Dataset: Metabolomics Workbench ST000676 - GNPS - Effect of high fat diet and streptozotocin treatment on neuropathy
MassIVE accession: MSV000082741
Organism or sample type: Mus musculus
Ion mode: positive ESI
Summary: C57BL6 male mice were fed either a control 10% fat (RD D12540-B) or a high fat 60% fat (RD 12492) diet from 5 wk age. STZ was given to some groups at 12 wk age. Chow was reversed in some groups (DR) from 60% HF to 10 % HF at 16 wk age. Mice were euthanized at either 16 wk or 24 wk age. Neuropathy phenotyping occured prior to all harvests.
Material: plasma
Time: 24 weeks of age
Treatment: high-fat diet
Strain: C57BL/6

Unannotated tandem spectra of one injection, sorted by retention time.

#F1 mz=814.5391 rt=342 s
756.5566 100
184.0725 12

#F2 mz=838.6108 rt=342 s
838.6097 25
780.5571 100
184.0730 10

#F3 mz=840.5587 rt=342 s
782.5641 100
781.5596 13
184.0718 9

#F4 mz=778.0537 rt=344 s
757.5566 4
719.4628 100
595.4695 75
573.4846 22
184.0734 5
146.9809 7

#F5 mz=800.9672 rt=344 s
784.5291 33
728.4675 6
219.1738 100

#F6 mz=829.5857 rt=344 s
827.5316 9
826.9012 4
826.5353 6
812.5488 5
806.5762 8
805.5576 11
804.5667 6
803.5308 6
802.5352 6
794.4779 6
770.4730 52
769.4993 6
769.4628 10
768.4481 9
756.5593 45
646.4886 35
645.4738 12
219.1721 4
185.0746 4
184.0733 100

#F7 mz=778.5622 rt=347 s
776.0576 5
719.4680 100
595.4737 75
573.4922 19
184.0730 4
146.9813 8

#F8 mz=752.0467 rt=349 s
752.0458 34
725.5590 100
719.4596 10
666.4856 23
595.4736 9
542.4958 11
184.0716 7

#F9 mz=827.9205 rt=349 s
809.5941 63
808.5865 16
807.5757 83
806.5756 78
803.5405 23
802.5403 58
798.0428 5
793.4564 5
769.5812 5
769.5582 7
769.4806 100
768.4725 60
743.4708 7
669.4861 7
645.4899 93
644.4737 49
643.4666 9
623.4988 9
185.0750 10
184.0728 93

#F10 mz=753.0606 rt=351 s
753.0524 22
743.4694 13
726.5589 11
725.5598 100
703.5793 79
666.4868 26
619.4708 14
542.4924 11
184.0729 36

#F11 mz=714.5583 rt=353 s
714.5476 100
704.5849 4
703.5779 96
666.4883 26
573.4904 28
542.4935 13
184.0721 42

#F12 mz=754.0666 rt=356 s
754.0639 19
745.4915 9
725.5605 100
708.5559 9
707.5471 15
706.5408 10
703.5757 78
666.4823 23
621.4831 11
542.4929 8
184.0728 46

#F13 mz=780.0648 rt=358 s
778.5558 7
778.0567 5
756.5676 9
721.4731 15
720.4694 20
597.4824 12
596.4789 23
595.4750 6
184.0727 100

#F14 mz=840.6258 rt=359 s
782.5724 100
184.0727 11

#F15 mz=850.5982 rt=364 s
850.5977 100
806.6128 3
806.5737 27
184.0739 10

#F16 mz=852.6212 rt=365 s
852.6130 100
834.5988 4
808.6061 7
807.6254 4
807.5752 32
806.5658 3
794.5715 57
669.4850 5
652.5336 6
184.0728 10

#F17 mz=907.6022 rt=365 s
890.5841 8
828.5539 5
807.5767 24
806.5710 100
630.5493 23
629.5402 9
628.5422 11
184.0736 10

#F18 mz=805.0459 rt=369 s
787.6080 6
784.5864 4
782.5657 6
745.4836 6
621.4879 7
184.0729 100

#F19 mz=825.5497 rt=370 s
825.5469 100
822.9282 1
822.8978 1
808.5949 1
807.5777 1
806.5702 4
804.5385 1
785.4616 1
785.4252 1
712.2686 1
697.9250 1
697.4311 4
661.4286 1
624.5106 1
623.5085 4
551.3273 1
550.3318 11
479.3411 1
478.3305 10
184.0741 2

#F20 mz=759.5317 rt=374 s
757.1559 20
497.3448 5
496.3396 4
185.0746 40
184.9605 7
184.0721 100
124.9996 10
86.0969 4

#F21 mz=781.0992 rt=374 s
762.5778 13
761.5756 66
760.5816 100
759.5753 99
758.5715 77
745.4775 11
722.4857 58
721.4820 62
621.4833 15
598.4910 43
597.4783 58
576.5121 14
575.5089 12
186.0779 7
185.0752 12
184.0715 87
146.9810 10

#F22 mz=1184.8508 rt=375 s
1184.8463 30
832.5833 10
806.5875 13
805.5604 44
805.5270 15
804.6005 5
804.5568 100
783.5866 20
783.5500 10
782.5981 22
782.5644 36
780.5644 22
760.5877 4
759.5496 7
758.5840 14
758.5494 5
745.5045 13
721.4520 4
184.0695 8

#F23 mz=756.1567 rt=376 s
615.5172 6
185.0760 10
184.0730 100

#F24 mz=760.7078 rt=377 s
758.1555 17
186.0767 38
185.0748 60
184.0721 100
124.9992 8

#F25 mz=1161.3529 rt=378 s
1161.3458 64
806.5725 21
805.5593 41
804.5534 39
784.5831 10
783.5775 29
782.5697 100
781.5605 67
780.5552 79
760.5735 16
759.5769 43
758.5746 97
745.4913 6
721.4890 7
184.0718 13

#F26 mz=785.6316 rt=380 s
783.0898 15
186.0774 4
185.0757 43
184.0731 100
124.9997 7

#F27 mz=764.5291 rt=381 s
764.5312 76
623.5064 100
579.5373 54

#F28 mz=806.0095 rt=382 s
786.5903 26
785.5908 68
784.5861 52
747.4932 27
623.4978 22
601.5220 4
184.0732 100

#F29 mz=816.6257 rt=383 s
808.5896 15
758.5726 100
184.0728 17

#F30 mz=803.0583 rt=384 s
803.0604 100
797.5352 2
787.6052 5
786.5983 8
785.6060 10
785.5452 3
784.6349 2
784.6224 2
784.5969 13
784.5620 3
782.5782 4
780.5412 4
763.4787 2
674.9344 5
662.4305 3
622.5656 11
619.5141 6
504.3621 5
504.3492 2
504.3362 4
502.3277 15
478.3308 9
445.2552 1
263.2473 2
262.2665 2
219.1773 2
219.1656 4
184.0760 9

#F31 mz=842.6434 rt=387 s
842.6334 32
784.5889 100
184.0728 11

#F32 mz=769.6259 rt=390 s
752.5585 10
580.5417 100
579.5396 16

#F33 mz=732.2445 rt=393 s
714.6019 5
185.0762 18
184.0733 100

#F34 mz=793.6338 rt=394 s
735.5759 100
734.5696 9
652.5381 22
185.0759 10
184.0732 63

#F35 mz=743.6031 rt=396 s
735.5764 31
734.5707 35
602.5263 100
601.5206 7
185.0757 15
184.0732 88

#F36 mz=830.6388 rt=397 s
772.5900 100
771.4946 7
647.5022 5
184.0724 12

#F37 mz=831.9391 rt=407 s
812.6046 25
811.6057 100
810.6038 85
773.5129 11
649.5181 10
184.0724 41

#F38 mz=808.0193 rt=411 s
788.6125 30
787.6084 100
786.6047 81
749.5135 4
184.0729 35

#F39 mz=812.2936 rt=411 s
810.0207 9
186.0775 15
185.0760 40
184.0730 100
124.9998 6

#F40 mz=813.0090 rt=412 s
810.0184 11
186.0777 23
185.0761 49
184.0729 100
124.9998 6

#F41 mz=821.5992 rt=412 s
813.6043 9
812.6052 8
811.6026 14
810.6038 100
773.5044 10
649.5164 13
184.0726 25

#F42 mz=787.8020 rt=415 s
785.0996 29
525.3770 6
524.3734 4
185.0746 40
184.9617 5
184.8570 7
184.0723 100
124.9995 10
86.0969 5

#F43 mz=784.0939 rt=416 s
185.0769 9
184.0729 100

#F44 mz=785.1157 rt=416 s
783.5856 8
783.5496 5
782.5613 8
761.5967 6
760.5808 11
185.0767 8
184.0727 100

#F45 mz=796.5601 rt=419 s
794.0848 5
787.6057 4
779.5850 7
737.5126 36
655.5576 5
627.5400 14
613.5211 17
607.5690 99
591.5309 5
184.0731 100

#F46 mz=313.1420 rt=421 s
257.2470 7
205.0897 54
149.0219 78
91.0545 100
65.0447 14

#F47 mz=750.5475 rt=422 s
750.5533 100
748.1455 1
715.5670 2
609.5780 1
609.5298 21
603.5466 8
510.2985 3
392.2962 4
390.2739 5
387.2910 15
370.3683 2
369.3537 9
364.2618 7
361.2698 7
359.2580 6
187.0789 2
186.0767 6
185.0761 7
184.0722 13
124.9992 1

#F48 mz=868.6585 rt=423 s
868.6608 40
810.6028 100
184.0735 11

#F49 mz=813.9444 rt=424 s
811.0315 21
525.3768 5
185.0749 35
184.9609 5
184.0723 100
124.9996 9

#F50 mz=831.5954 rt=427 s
831.5954 100
826.6274 2
824.6202 2
814.6323 2
813.6883 2
813.6262 1
812.6270 2
773.6273 29
772.6270 3
689.4701 2
648.5747 2
648.5018 1
603.5430 2
528.3435 3
506.3616 3
464.3442 1
463.3238 1
185.0780 2
184.0736 11

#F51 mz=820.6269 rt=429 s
820.6311 88
762.6047 100
184.0733 18
